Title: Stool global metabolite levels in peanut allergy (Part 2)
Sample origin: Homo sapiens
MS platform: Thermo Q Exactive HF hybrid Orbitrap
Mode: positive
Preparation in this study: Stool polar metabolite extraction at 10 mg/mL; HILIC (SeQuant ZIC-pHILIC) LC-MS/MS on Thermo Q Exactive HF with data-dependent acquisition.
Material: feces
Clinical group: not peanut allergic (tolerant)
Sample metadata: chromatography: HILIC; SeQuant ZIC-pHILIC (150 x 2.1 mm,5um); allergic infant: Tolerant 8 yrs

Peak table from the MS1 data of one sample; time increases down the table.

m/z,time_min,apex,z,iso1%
268.1181,4.05,2.0e5,-,-
334.1778,4.05,1.4e5,-,-
224.0911,4.05,1.3e5,-,-
249.1338,4.05,1.3e5,-,-
293.0625,4.08,5.0e5,-,-
222.1131,4.08,1.8e5,-,-
221.0921,4.08,1.8e5,-,-
243.0871,4.08,1.4e5,-,-
230.1016,4.08,1.3e5,-,-
284.1975,4.10,6.3e5,-,-
277.1770,4.10,2.4e5,-,-
233.0957,4.10,1.7e5,-,-
310.1272,4.10,1.5e5,-,-
175.1080,4.10,1.4e5,-,-
242.1386,4.10,1.4e5,-,-
90.0555,4.10,1.4e5,-,-
264.0877,4.10,1.3e5,-,-
130.0867,4.12,2.4e5,-,-
110.0606,4.12,2.0e5,-,-
255.0872,4.12,1.7e5,-,-
227.1389,4.12,1.6e5,-,-
244.1187,4.14,3.1e5,-,-
223.1077,4.14,1.4e5,-,-
244.0967,4.18,4.8e5,-,-
252.1225,4.18,2.5e5,-,-
148.0794,4.18,2.0e5,-,-
218.1392,4.18,1.3e5,-,-
190.0172,4.20,7.9e5,-,-
295.1661,4.20,4.2e5,-,-
233.0957,4.20,2.0e5,-,-
318.2008,4.20,1.9e5,-,-
235.1084,4.22,4.4e5,-,-
222.0986,4.22,2.3e5,-,-
178.0865,4.22,1.8e5,-,-
203.0917,4.22,1.3e5,-,-
238.1081,4.25,2.7e5,-,-
228.1234,4.25,2.3e5,-,-
165.0585,4.25,2.2e5,-,-
295.0726,4.25,1.9e5,-,-
183.1131,4.27,7.2e5,-,-
309.0880,4.27,4.5e5,1,26
252.1230,4.27,3.4e5,-,-
151.0329,4.27,3.3e5,-,-
152.1003,4.27,3.0e5,-,-
194.0815,4.27,2.7e5,-,-
249.1275,4.27,2.7e5,-,-
116.0533,4.27,2.5e5,-,-
174.0554,4.27,2.0e5,-,-
240.0876,4.27,2.0e5,-,-
233.0961,4.27,1.7e5,-,-
186.1490,4.27,1.7e5,-,-
222.0762,4.27,1.5e5,-,-
257.0958,4.27,1.3e5,-,-
224.1284,4.27,1.3e5,-,-
325.1758,4.29,8.3e5,-,-
254.1499,4.29,4.5e5,-,-
269.1123,4.29,3.0e5,-,-
208.0970,4.29,2.7e5,-,-
144.0660,4.29,1.7e5,-,-
243.1337,4.29,1.6e5,-,-
174.0225,4.29,1.4e5,-,-
175.1082,4.29,1.4e5,-,-
244.0976,4.31,3.5e5,-,-
237.1236,4.31,2.6e5,-,-
210.1241,4.31,2.3e5,-,-
305.1872,4.31,1.7e5,-,-
318.2037,4.31,1.5e5,-,-
217.0971,4.31,1.3e5,-,-
133.0977,4.31,1.3e5,-,-
201.0950,4.33,2.6e5,-,-
222.0986,4.33,2.0e5,-,-
225.0876,4.33,1.3e5,-,-
86.0608,4.35,1.3e5,-,-
164.0935,4.37,4.6e5,-,-
193.1226,4.37,3.5e5,-,-
191.0851,4.37,2.7e5,-,-
127.0396,4.37,2.4e5,-,-
208.0973,4.37,2.1e5,-,-
201.0762,4.37,2.0e5,-,-
155.0472,4.37,1.7e5,-,-
130.0867,4.37,1.6e5,-,-
234.1337,4.37,1.4e5,-,-
238.1280,4.39,2.0e5,-,-
295.0698,4.39,1.5e5,-,-
86.0606,4.41,2.3e5,-,-
240.0865,4.41,2.3e5,-,-
261.1455,4.41,2.2e5,-,-
181.0974,4.43,8.5e5,-,-
232.1551,4.43,3.5e5,-,-
219.0866,4.43,2.9e5,-,-
230.1584,4.43,2.8e5,-,-
191.0854,4.43,2.2e5,-,-
132.1023,4.43,2.1e5,-,-
227.1019,4.43,1.5e5,-,-
227.1109,4.46,1.7e5,-,-
231.1342,4.48,3.1e5,-,-
244.0975,4.48,3.0e5,-,-
72.0815,4.48,1.6e5,-,-
222.1131,4.48,1.4e5,-,-
236.1845,4.48,1.3e5,-,-
